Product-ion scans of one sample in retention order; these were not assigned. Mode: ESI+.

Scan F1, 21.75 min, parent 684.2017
strong (>30%): 149.045 221.084 225.043 341.018 355.070 359.028 429.089
medium (5-30%): 223.064 239.095 266.999 281.051 285.009 299.061 400.984

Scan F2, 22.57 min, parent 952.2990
strong (>30%): 903.243
medium (5-30%): 237.028 681.123 902.360
weak (<5%): 311.137 607.097

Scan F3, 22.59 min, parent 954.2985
strong (>30%): 237.079
medium (5-30%): 223.064 238.080 239.076 311.098
weak (<5%): 163.060 313.096

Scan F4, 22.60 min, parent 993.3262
strong (>30%): 484.583 543.407 583.640 663.542 697.749 769.592 853.779 905.608 908.648 934.591 947.766
medium (5-30%): 740.646 911.594 933.852

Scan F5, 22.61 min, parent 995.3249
strong (>30%): 777.550 784.635 837.797 913.841 935.314 977.802
medium (5-30%): 833.669

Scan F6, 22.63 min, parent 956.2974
strong (>30%): 237.079 238.080 239.076
medium (5-30%): 240.077
weak (<5%): 163.061 223.064 224.065 225.047 311.097 312.099 313.093

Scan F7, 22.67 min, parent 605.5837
strong (>30%): 299.263 346.354 570.595 588.606
weak (<5%): 300.249 345.359 569.612 587.489

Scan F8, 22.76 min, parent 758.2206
strong (>30%): 149.045 184.073 221.085 281.051 299.062 341.018 355.070 359.029 415.037
medium (5-30%): 225.043 239.095 285.010 344.976 429.089

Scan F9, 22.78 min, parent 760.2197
strong (>30%): 184.073
medium (5-30%): 149.045 221.085 281.051 283.048 299.061 301.059 355.070 359.029 415.037 417.034
weak (<5%): 341.018 357.068 361.026

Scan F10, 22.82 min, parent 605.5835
strong (>30%): 299.196 346.285 570.509 588.505
medium (5-30%): 264.251 265.305 587.661
weak (<5%): 300.214 345.333 569.435 575.607 586.674

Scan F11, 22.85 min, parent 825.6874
strong (>30%): 183.999
medium (5-30%): 765.729 766.615 807.663
weak (<5%): 184.992 642.594 796.158 825.684

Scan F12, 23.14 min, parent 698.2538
strong (>30%): 149.045 221.084 225.043 239.095 281.051 299.062
medium (5-30%): 147.066 167.055 207.032 295.103 355.070 369.122
weak (<5%): 209.012 313.114

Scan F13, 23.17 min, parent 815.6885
strong (>30%): 184.064
medium (5-30%): 185.064 186.089 797.696

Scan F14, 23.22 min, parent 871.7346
strong (>30%): 268.179 688.603 813.722
medium (5-30%): 184.152 250.106 601.568 689.625 786.492 787.761 800.073 812.668 828.327 834.657 853.716

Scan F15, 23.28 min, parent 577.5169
strong (>30%): 239.173 265.227 313.222 577.509
medium (5-30%): 123.080 135.101 137.041 149.164 151.104 163.189 165.107 247.207 321.259 503.499

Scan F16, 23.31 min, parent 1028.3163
strong (>30%): 237.079
medium (5-30%): 223.064 238.080 239.076 311.099
weak (<5%): 163.061 232.819 461.403 466.569 663.595

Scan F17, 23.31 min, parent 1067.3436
strong (>30%): 1011.706 1012.705
medium (5-30%): 956.560
weak (<5%): 955.570

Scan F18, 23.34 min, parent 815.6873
strong (>30%): 184.060 185.046
medium (5-30%): 186.152 797.823

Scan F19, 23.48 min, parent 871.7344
strong (>30%): 184.073
medium (5-30%): 104.107 185.077 186.078 201.218 268.130 633.183 688.619 750.536 754.819
weak (<5%): 234.999 237.082 450.133 713.011

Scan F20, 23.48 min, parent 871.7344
strong (>30%): 268.192 688.568 787.730 795.738 812.538 813.616
medium (5-30%): 184.088 269.067 599.493 777.512 786.578 794.725 853.751 854.683

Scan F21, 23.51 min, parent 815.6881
strong (>30%): 184.040
medium (5-30%): 185.032 186.006 797.710

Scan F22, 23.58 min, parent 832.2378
strong (>30%): 149.045 221.084 281.051 299.061 355.070
medium (5-30%): 184.073 225.043 239.095 285.009 341.018 344.976 359.028 400.985 415.036

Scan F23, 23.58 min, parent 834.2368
strong (>30%): 149.045 184.073 221.084 225.043 281.051 299.062 355.070 356.070 357.067
medium (5-30%): 239.096 285.010 341.018 359.028 417.034

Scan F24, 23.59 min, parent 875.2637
strong (>30%): 815.705 816.746
medium (5-30%): 184.103 692.672 845.168
weak (<5%): 550.483 575.598 601.697 691.576 743.486 837.927 845.847 865.962

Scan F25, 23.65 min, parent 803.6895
strong (>30%): 184.008
medium (5-30%): 185.030 186.004 784.711 785.658
weak (<5%): 678.645 679.663

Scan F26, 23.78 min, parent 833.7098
strong (>30%): 184.050 448.403
medium (5-30%): 385.308 386.314 449.366 774.687 804.380 815.707
weak (<5%): 184.862 618.687 650.675 824.465 825.232

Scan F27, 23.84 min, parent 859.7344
strong (>30%): 474.404 475.418 841.703
medium (5-30%): 184.060 385.331 386.267 395.386 676.507 718.733 799.717 800.659 801.557 830.043 842.582

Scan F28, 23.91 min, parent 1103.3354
strong (>30%): 237.079 238.080
medium (5-30%): 223.063 239.076
weak (<5%): 149.044 160.860 163.060 207.067 225.044 240.076 311.100

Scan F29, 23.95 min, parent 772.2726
strong (>30%): 149.045 221.084 225.043 239.095 281.051 299.061
medium (5-30%): 147.065 167.056 184.073 207.032 295.103 355.069 369.122
weak (<5%): 209.012

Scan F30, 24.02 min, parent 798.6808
strong (>30%): 780.604
medium (5-30%): 618.586 636.539 739.557

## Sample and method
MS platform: LTQ Velos ETD
Study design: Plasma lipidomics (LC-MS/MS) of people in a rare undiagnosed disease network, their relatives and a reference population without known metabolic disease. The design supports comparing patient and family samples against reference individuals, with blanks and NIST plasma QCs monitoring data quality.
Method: LC-MS/MS lipidomics positive mode
Run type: pooled QC
Project: Undiagnosed Disease Network Study Results, Plasma lipidomics and metabolomics
